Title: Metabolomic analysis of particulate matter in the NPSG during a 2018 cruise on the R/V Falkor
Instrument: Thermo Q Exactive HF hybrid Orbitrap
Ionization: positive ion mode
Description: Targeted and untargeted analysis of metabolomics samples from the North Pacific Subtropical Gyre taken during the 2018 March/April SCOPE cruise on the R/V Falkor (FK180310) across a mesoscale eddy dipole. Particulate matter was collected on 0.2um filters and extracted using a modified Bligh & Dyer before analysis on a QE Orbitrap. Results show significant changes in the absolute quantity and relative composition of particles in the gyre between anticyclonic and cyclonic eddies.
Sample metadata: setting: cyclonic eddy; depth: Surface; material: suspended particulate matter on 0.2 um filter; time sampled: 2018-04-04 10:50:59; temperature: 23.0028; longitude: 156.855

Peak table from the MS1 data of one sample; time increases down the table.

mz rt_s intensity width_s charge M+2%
584.313 1266 1.6e5 12 - -
214.940 1266 1.5e5 8 - -
772.285 1266 1.4e5 13 - -
102.975 1266 2.8e5 51 - -
622.859 1266 1.5e5 4 - -
128.877 1266 1.3e5 15 - -
646.313 1267 2.5e5 19 - -
591.859 1267 2.4e5 19 - -
765.742 1267 1.9e5 48 - -
798.751 1267 1.5e5 13 - -
710.287 1267 1.4e5 7 - -
227.290 1268 2.4e5 18 - -
845.277 1268 2.2e5 19 - -
792.796 1268 2.1e5 44 - -
443.905 1268 1.8e5 16 - -
560.859 1268 1.7e5 9 - -
753.749 1268 1.7e5 7 - -
359.896 1268 1.2e5 7 - -
547.882 1268 1.1e5 8 - -
624.831 1269 2.5e5 23 - -
186.957 1269 2.5e5 49 - -
666.823 1269 2.4e5 45 - -
660.780 1269 2.3e5 38 - -
822.746 1269 1.9e5 17 - -
622.798 1269 1.6e5 4 - -
699.296 1269 1.4e5 6 - -
697.823 1270 3.0e5 12 - -
542.322 1270 2.1e5 25 - -
235.850 1270 1.1e5 8 - -
889.748 1271 1.4e5 5 - -
836.260 1272 1.4e5 10 - -
567.844 1273 3.0e5 9 - -
464.844 1273 3.0e5 8 - -
671.835 1273 2.7e5 5 - -
857.739 1273 2.5e5 12 - -
731.763 1273 2.5e5 41 - -
213.939 1273 2.2e5 31 - -
725.318 1273 1.7e5 6 - -
73.066 1273 1.7e5 20 - -
719.304 1274 2.9e5 23 - -
805.761 1274 2.3e5 27 - -
227.285 1274 2.3e5 8 - -
130.134 1274 2.2e5 28 - -
529.357 1274 2.1e5 6 - -
540.349 1274 2.0e5 20 - -
646.814 1274 1.9e5 11 - -
542.822 1274 1.7e5 20 - -
611.807 1274 1.6e5 4 - -
844.729 1274 1.4e5 8 - -
761.296 1275 2.9e5 8 - -
463.873 1275 2.8e5 16 - -
560.358 1275 2.7e5 17 - -
834.287 1275 2.5e5 43 - -
730.295 1275 2.5e5 26 - -
615.312 1275 2.2e5 5 - -
536.843 1275 2.0e5 19 - -
772.287 1275 2.0e5 9 - -
668.296 1275 1.7e5 11 - -
722.779 1275 1.3e5 7 - -
128.846 1276 2.7e5 22 - -
780.841 1276 1.6e5 9 - -
525.900 1276 1.5e5 5 - -
210.943 1276 1.0e5 10 - -
642.808 1277 2.4e5 17 - -
814.277 1277 2.4e5 15 - -
253.105 1277 2.1e5 40 - -
616.815 1277 2.1e5 49 - -
64.987 1277 1.7e5 69 - -
215.093 1277 1.4e5 7 - -
292.921 1277 1.2e5 9 - -
102.034 1278 2.3e5 10 - -
509.348 1278 2.2e5 32 - -
146.980 1278 2.2e5 7 - -
475.874 1278 2.0e5 23 - -
827.740 1278 1.5e5 11 - -
209.942 1278 1.5e5 6 - -
421.871 1278 1.4e5 9 - -
547.882 1278 1.4e5 12 - -
88.076 1278 1.3e5 11 - -
231.116 1278 1.1e5 9 - -
895.786 1279 2.7e5 16 - -
803.286 1279 2.4e5 17 - -
537.875 1279 2.2e5 28 - -
604.322 1279 2.2e5 23 - -
779.772 1279 2.0e5 5 - -
386.888 1279 1.6e5 18 - -
883.763 1279 1.6e5 11 - -
214.940 1279 1.6e5 8 - -
753.748 1280 2.5e5 10 - -
82.538 1280 2.4e5 7 - -
401.899 1280 2.3e5 23 - -
613.780 1280 2.0e5 17 - -
360.923 1280 1.8e5 5 - -
82.027 1280 1.1e5 7 - -
622.358 1281 2.7e5 26 - -
852.762 1281 2.6e5 11 - -
145.980 1281 2.6e5 20 - -
865.787 1281 2.5e5 27 - -
567.843 1281 2.4e5 11 - -
872.772 1281 2.4e5 26 - -
708.814 1281 2.1e5 33 - -
516.833 1281 2.0e5 8 - -
657.304 1281 1.8e5 10 - -
580.367 1281 1.6e5 15 - -
635.323 1282 2.6e5 21 - -
506.874 1282 2.1e5 28 - -
571.349 1282 2.1e5 12 - -
678.816 1282 2.0e5 79 - -
851.291 1282 1.7e5 10 - -
94.930 1282 1.7e5 11 - -
857.741 1283 2.4e5 12 - -
647.783 1283 2.1e5 27 - -
458.876 1283 1.4e5 9 - -
551.340 1284 2.5e5 13 - -
196.941 1284 2.5e5 33 - -
841.772 1284 2.3e5 64 - -
80.954 1284 2.0e5 12 - -
721.779 1284 2.0e5 16 - -
736.749 1284 1.8e5 18 - -
227.289 1285 2.7e5 14 - -
463.900 1286 1.8e5 16 - -
102.034 1286 1.6e5 7 - -
316.907 1286 1.3e5 9 - -
719.305 1287 3.1e5 6 - -
677.313 1287 2.8e5 34 - -
622.859 1287 2.6e5 8 - -
797.808 1287 2.6e5 25 - -
673.807 1287 2.5e5 7 - -
664.851 1287 2.4e5 9 - -
413.874 1287 2.4e5 12 - -
358.854 1287 2.4e5 9 - -
129.031 1287 2.3e5 34 - -
529.358 1287 2.3e5 8 - -
832.815 1287 2.0e5 6 - -
374.857 1287 1.9e5 5 - -
767.308 1287 1.9e5 7 2 -
547.833 1287 1.9e5 11 - -
444.874 1287 1.8e5 14 - -
633.784 1287 1.6e5 6 - -
817.722 1287 1.6e5 5 - -
569.815 1287 1.6e5 7 - -
308.886 1287 1.5e5 9 - -
626.295 1287 1.3e5 6 - -
736.309 1287 1.3e5 6 - -
761.796 1288 2.9e5 5 - -
783.779 1288 2.6e5 35 - -
578.834 1288 2.5e5 19 - -
839.799 1288 2.0e5 14 - -
695.789 1288 2.0e5 5 - -
838.768 1288 1.7e5 11 - -
233.991 1288 1.6e5 19 - -
129.063 1288 1.5e5 5 - -
798.750 1288 1.4e5 6 - -
129.089 1288 1.1e5 9 - -
549.806 1289 2.0e5 9 - -
726.790 1289 1.9e5 5 - -
162.929 1289 1.3e5 9 - -
122.007 1289 9.5e4 4 - -
799.780 1289 2.8e5 19 - -
542.322 1289 2.3e5 7 - -
792.296 1289 2.1e5 4 - -
622.798 1289 1.9e5 17 - -
638.798 1289 1.6e5 25 - -
253.932 1289 1.2e5 4 - -
111.079 1292 9.1e4 4 - -
74.072 1292 4.7e4 4 - -
86.080 1292 4.6e4 4 - -
117.066 1293 2.1e5 5 - -
100.087 1293 1.8e5 4 - -
89.072 1293 1.4e5 5 - -
116.082 1293 1.4e5 5 - -
115.087 1293 1.4e5 5 - -
70.066 1293 1.2e5 5 - -
144.113 1293 1.2e5 4 - -
142.098 1293 1.2e5 5 - -
102.067 1293 9.1e4 4 - -
131.082 1293 8.0e4 5 - -
129.102 1293 7.8e4 5 - -
101.108 1293 6.8e4 5 - -
146.093 1293 6.8e4 5 - -
117.103 1293 6.0e4 5 - -
160.108 1293 4.4e4 4 - -
169.109 1293 3.1e4 5 - -
140.118 1295 4.9e4 5 - -
86.072 1295 4.6e4 5 - -
158.093 1295 4.3e4 5 - -
145.097 1295 4.1e4 5 - -
154.134 1295 4.0e4 5 - -
156.113 1295 3.9e4 5 - -
